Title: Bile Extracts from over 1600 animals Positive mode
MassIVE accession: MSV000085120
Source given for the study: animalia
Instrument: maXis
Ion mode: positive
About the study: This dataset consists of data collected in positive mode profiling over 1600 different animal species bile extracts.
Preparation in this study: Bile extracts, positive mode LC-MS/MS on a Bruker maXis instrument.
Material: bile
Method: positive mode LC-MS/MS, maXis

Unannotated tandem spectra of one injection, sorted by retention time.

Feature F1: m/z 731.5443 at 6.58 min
184.0726 11
325.2338 100
326.2367 19
371.2816 6
399.2511 5
400.2553 4
427.2902 9
428.2827 9
429.2939 28
430.3031 5
431.2789 5
447.2723 5
447.3047 6

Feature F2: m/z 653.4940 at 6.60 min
321.1773 5
325.2324 100
326.2342 24
349.0583 9
349.2171 6
349.2422 9
350.0527 5
351.2471 74
352.2499 11
355.2259 15
526.2264 4

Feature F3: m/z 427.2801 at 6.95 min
120.0875 4
128.0339 4
142.1265 4
145.0772 4
169.0150 8
188.0633 5
255.0935 4
325.1018 4
325.2028 5
343.2134 5
345.1797 4
425.2504 10
425.2733 12
427.2770 100

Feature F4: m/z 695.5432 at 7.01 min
353.2665 17
365.2639 100
366.2693 20

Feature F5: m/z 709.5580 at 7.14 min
353.2646 100
354.2684 21
379.2802 81
380.2849 20

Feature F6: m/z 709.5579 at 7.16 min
353.2645 100
354.2687 20
379.2801 94
380.2832 21

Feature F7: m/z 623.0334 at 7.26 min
290.9290 9
331.9598 11
351.9621 10
393.9725 21
413.9776 19
415.9703 16
455.9860 17
475.9903 27
477.9882 37
539.9175 8
540.0076 100
541.0029 15
558.0159 31
623.0319 92

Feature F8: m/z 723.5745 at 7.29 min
367.2810 42
368.2849 10
379.2807 100
380.2846 23

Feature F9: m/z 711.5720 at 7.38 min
353.2657 12
367.2791 100
368.2832 19
379.2783 26
380.2766 5
395.3087 6

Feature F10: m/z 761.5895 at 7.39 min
184.0765 100
185.0733 5
367.2745 8
375.2325 8
379.2831 28
380.2837 14
405.2965 85
406.3001 25
407.3082 4

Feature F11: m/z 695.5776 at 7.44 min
301.2159 4
339.2843 83
340.2890 21
351.2297 7
353.2652 23
367.2218 6
367.2803 36
368.2878 6
379.2813 100
380.2829 26
437.2587 5

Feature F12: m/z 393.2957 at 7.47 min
116.9750 4
163.0089 5
174.9964 11
177.0072 7
192.0238 5
215.0619 4
217.0388 5
309.1108 5
326.1470 4
327.1693 14
329.1588 5
347.0933 5
365.2114 7
393.2968 100

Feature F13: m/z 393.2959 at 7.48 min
105.0592 3
157.0157 4
158.0135 4
174.9824 3
175.0023 5
185.0576 6
242.1705 4
323.1547 4
325.1680 4
327.1676 4
347.1961 7
349.1945 5
365.1988 6
393.2966 100

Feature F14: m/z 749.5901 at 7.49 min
184.0777 15
379.2796 78
380.2877 20
393.2959 100
394.2996 24
395.3049 7
405.2968 8
407.3114 6

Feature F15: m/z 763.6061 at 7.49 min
184.0757 53
379.2828 8
380.2792 5
393.2953 100
394.3011 27
395.3057 6
405.2948 14
407.3055 5

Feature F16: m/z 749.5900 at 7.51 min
184.0780 37
365.3007 25
366.3092 9
379.2187 9
379.2803 100
380.2805 29
381.2690 7
393.2913 88
394.3025 27
395.3011 12
405.2953 42
406.2977 12
407.2635 9
746.4605 6

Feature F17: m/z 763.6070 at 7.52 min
184.0762 100
185.0776 5
379.2924 5
393.2933 25
394.3003 5
405.3015 12
407.3102 5

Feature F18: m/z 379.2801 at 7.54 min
159.1252 11
163.0284 11
174.9933 29
179.1448 47
185.0124 11
186.9964 10
189.0109 17
195.0659 10
199.0291 12
223.0203 13
353.1768 11
355.1865 12
377.2465 14
379.2809 100

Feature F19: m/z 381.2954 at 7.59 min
123.1247 4
159.0220 5
171.0355 5
172.9851 6
174.9904 6
177.1615 5
183.0546 5
185.0132 9
195.0750 6
203.0192 14
217.0418 8
227.0636 4
379.2806 38
381.2947 100

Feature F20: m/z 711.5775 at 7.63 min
327.2310 6
351.1619 5
351.2396 8
353.2662 78
353.2973 42
354.2692 15
354.3013 8
355.2812 5
381.2929 100
382.2974 22
383.2971 4

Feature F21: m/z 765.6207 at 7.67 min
184.0742 6
341.3077 4
355.2651 5
381.2968 100
382.2985 23
406.3300 4
407.3106 95
408.3147 24
409.3262 4

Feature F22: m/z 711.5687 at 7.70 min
325.2090 7
327.2256 100
328.2250 23
351.2457 19
352.2530 7
353.1628 9
353.2504 71
354.2475 18
381.2216 6
381.2941 67
382.3035 28
407.3217 9
409.2418 7
709.4656 10

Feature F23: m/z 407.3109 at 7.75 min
135.1186 4
184.0637 4
264.2695 2
360.3310 3
364.2103 3
407.3095 100

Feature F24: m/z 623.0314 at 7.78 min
331.9540 12
351.9607 7
353.9534 7
373.9612 6
393.9706 21
413.9713 13
415.9753 16
455.9832 20
475.9947 23
477.9854 42
540.0078 93
541.0045 12
558.0173 31
623.0325 100

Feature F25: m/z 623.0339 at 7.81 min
289.9436 9
329.9595 6
331.9484 11
351.9615 8
393.9712 20
413.9756 12
415.9746 15
455.9907 17
475.9948 25
477.9877 36
540.0052 100
541.0048 9
558.0152 30
623.0323 96

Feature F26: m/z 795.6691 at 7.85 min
184.0755 14
407.3107 65
408.3153 22
409.3274 100
410.3335 20
411.3256 4

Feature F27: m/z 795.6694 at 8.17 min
184.0757 36
407.3142 5
409.3260 100
410.3304 32
413.2638 9

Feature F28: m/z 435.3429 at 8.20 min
95.0931 4
121.1078 7
133.0935 4
239.0430 4
435.3428 100

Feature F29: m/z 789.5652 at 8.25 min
184.0759 81
185.0784 5
397.2650 4
789.5645 100

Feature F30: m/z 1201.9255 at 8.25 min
789.4410 11
789.5653 100
790.5686 53
791.5742 15

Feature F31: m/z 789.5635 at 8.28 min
184.0759 100
185.0799 5
789.5648 45

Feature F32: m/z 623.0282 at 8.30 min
274.9388 8
291.9312 8
331.9528 16
351.9538 11
393.9694 34
413.9749 13
415.9800 17
455.9906 23
475.9934 39
477.9857 37
540.0067 100
541.0117 8
558.0153 35
623.0348 91

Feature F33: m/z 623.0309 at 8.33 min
269.9382 7
331.9581 15
351.9612 12
393.9710 24
413.9730 11
415.9723 14
455.9864 18
457.9814 7
475.9933 29
477.9854 38
540.0067 93
541.0022 13
558.0167 34
623.0333 100

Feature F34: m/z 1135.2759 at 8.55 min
184.0671 6
226.9321 6
226.9608 6
357.0729 5
383.2953 9
421.1805 8
430.0828 5
519.2567 8
544.2629 5
1133.0288 5
1133.1189 8
1133.2780 81
1135.2681 100

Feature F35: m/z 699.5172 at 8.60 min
158.9714 5
226.9552 16
325.2127 12
326.2036 5
395.2451 13
396.2604 12
413.2455 8
415.2152 5
471.3152 5
472.2991 8
696.4394 5
697.4129 16
697.4868 53
699.5142 100

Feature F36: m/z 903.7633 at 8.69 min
158.9585 6
226.9530 17
294.9372 11
321.1753 8
344.1164 8
395.2343 8
397.2582 6
397.3037 7
463.2619 8
463.3139 20
463.3732 100
464.3767 28
465.2741 6
835.6644 8

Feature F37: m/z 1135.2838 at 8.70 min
226.9538 23
352.9332 6
362.9941 8
419.2423 8
492.8254 6
695.4666 22
696.4037 8
696.4805 7
697.4669 10
699.4869 7
725.5141 11
854.2136 6
1133.1237 17
1133.2673 100

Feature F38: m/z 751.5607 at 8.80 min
158.9683 6
183.1338 5
184.0058 100
184.0719 6
185.0050 9
186.0021 10
202.0011 5
226.9534 13
338.2508 5
486.2648 8
748.5246 7
749.5020 5
749.5437 5

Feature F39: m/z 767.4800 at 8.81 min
327.2244 5
347.1949 100
348.1951 28
419.2537 16
721.4745 18
722.4461 6
722.4871 10

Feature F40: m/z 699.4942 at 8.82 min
158.9690 12
184.8864 6
200.9521 7
226.9477 19
325.2125 83
326.1779 7
326.2210 18
397.2724 41
398.2651 8
414.2679 8
696.5117 10
697.4571 8
697.5051 9
699.4867 100

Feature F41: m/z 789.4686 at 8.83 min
184.0766 47
226.9515 5
327.2240 4
347.1934 100
348.1935 16
419.2472 11
721.4660 20
722.4787 13
789.4771 6

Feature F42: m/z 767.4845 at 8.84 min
327.2270 13
347.1953 100
348.1972 18
419.2509 15
420.2583 5
721.4741 19
722.4781 13

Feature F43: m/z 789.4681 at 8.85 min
105.0613 6
184.0356 6
184.0757 100
185.0691 8
226.9539 9
327.2284 10
347.1912 67
348.2027 19
419.2456 6
420.2477 8
446.8192 6
721.4255 8
721.4695 19
722.4832 6

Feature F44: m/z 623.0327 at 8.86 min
274.9331 9
331.9578 10
393.9700 17
413.9754 14
415.9578 11
455.9794 19
457.9693 9
475.9928 25
477.9290 9
477.9896 29
540.0004 100
541.0177 12
558.0193 28
623.0306 85

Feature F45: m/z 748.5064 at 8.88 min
111.0914 4
137.0915 5
148.0037 6
184.0054 100
184.0702 18
185.0126 5
186.0057 7
186.0252 5
329.2040 4
375.2252 5
377.1621 4
385.3018 4
411.3207 27
452.3660 5

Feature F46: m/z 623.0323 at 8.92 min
309.9489 12
311.3017 12
331.9624 18
393.9704 29
413.9746 13
415.9750 22
455.9698 15
455.9940 15
475.9997 19
477.9831 39
539.9537 21
540.0070 90
558.0177 41
623.0322 100

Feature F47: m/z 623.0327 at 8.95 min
289.9478 13
290.0053 10
311.2993 9
331.9561 22
393.9709 29
413.9736 19
455.9770 18
457.9907 11
475.9909 15
477.9910 38
540.0045 100
541.0105 16
558.0143 31
623.0272 77

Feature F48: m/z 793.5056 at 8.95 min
184.0035 5
184.0761 9
216.9236 6
226.9503 6
347.1936 5
373.2089 100
374.2147 19
375.2210 6
437.2778 6
542.2282 5
726.5273 6
747.4893 15
748.4813 8
749.5237 5

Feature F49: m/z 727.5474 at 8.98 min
184.8931 3
216.9231 5
226.9494 8
321.8645 3
351.1995 3
351.2369 4
379.2485 3
659.4698 2
685.4391 4
723.5496 2
725.4454 3
725.4971 5
725.5511 4
727.5504 100

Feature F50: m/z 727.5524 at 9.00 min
148.0095 2
158.9655 7
187.0401 2
216.9278 3
218.9245 6
226.9468 4
339.2662 2
471.2967 4
472.3123 4
686.4338 2
725.4529 2
725.4955 2
725.5399 2
727.5471 100

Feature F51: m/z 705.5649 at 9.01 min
158.9699 19
184.0767 15
200.9512 18
213.1680 11
226.9546 46
229.1660 13
294.9438 12
313.2718 100
314.2762 30
321.2627 18
339.2684 32
431.3154 19
669.5513 16
670.5493 12

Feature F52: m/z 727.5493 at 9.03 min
216.9208 4
226.9641 3
231.1766 3
252.8766 5
339.2604 7
339.2909 9
351.2251 3
388.8488 3
471.3101 5
472.3175 3
685.4282 6
686.4534 4
725.5306 5
727.5499 100

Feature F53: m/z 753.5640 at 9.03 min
147.9907 2
158.9671 4
216.9180 3
218.9239 2
226.9565 6
227.1203 2
305.2411 4
380.9504 2
411.2997 2
462.2744 2
471.2973 4
486.2311 2
486.2685 4
753.5672 100

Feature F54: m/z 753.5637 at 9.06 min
148.0097 3
154.0618 2
158.9718 4
184.0691 3
216.9215 6
226.9580 4
227.1296 3
251.1452 2
325.2016 3
471.3109 7
472.3166 3
486.2500 3
686.4631 2
753.5627 100

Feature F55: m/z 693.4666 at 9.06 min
158.9653 10
216.9208 29
226.9465 21
273.1770 77
274.1869 10
294.9432 10
339.2888 9
419.2505 100
420.2602 25
437.2684 28
438.2390 9
438.2812 9
647.4604 36
648.4659 17

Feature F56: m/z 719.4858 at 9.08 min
299.1943 96
300.2030 21
419.2519 100
420.2561 18
437.2597 26
438.2617 6
460.2743 6
673.4797 43
674.3990 6
674.4800 18
675.4924 5

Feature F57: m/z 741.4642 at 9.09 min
200.9543 10
299.1921 100
300.2008 21
419.1264 5
419.1877 8
419.2535 96
420.2566 21
437.2646 18
438.2665 9
487.2398 5
673.4709 32
674.4799 28
675.4829 11
741.4718 10

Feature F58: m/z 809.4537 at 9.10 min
146.9877 11
184.0745 18
299.1964 100
300.1942 25
375.2145 9
419.2510 71
420.2552 22
437.2604 30
673.4776 61
674.4957 25
675.4963 11
741.3857 10
741.4657 37
742.4628 12

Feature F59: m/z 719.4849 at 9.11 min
299.1952 100
300.2017 16
419.1787 8
419.2528 92
420.2593 19
437.2620 24
438.2677 6
673.4745 35
674.4774 14

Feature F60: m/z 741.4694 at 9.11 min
200.9552 13
226.9524 7
299.1962 100
300.2021 26
336.9178 7
419.2492 77
420.2621 22
437.2688 26
673.3614 6
673.4665 29
674.4771 14
674.5085 16
675.4974 8
739.5413 7
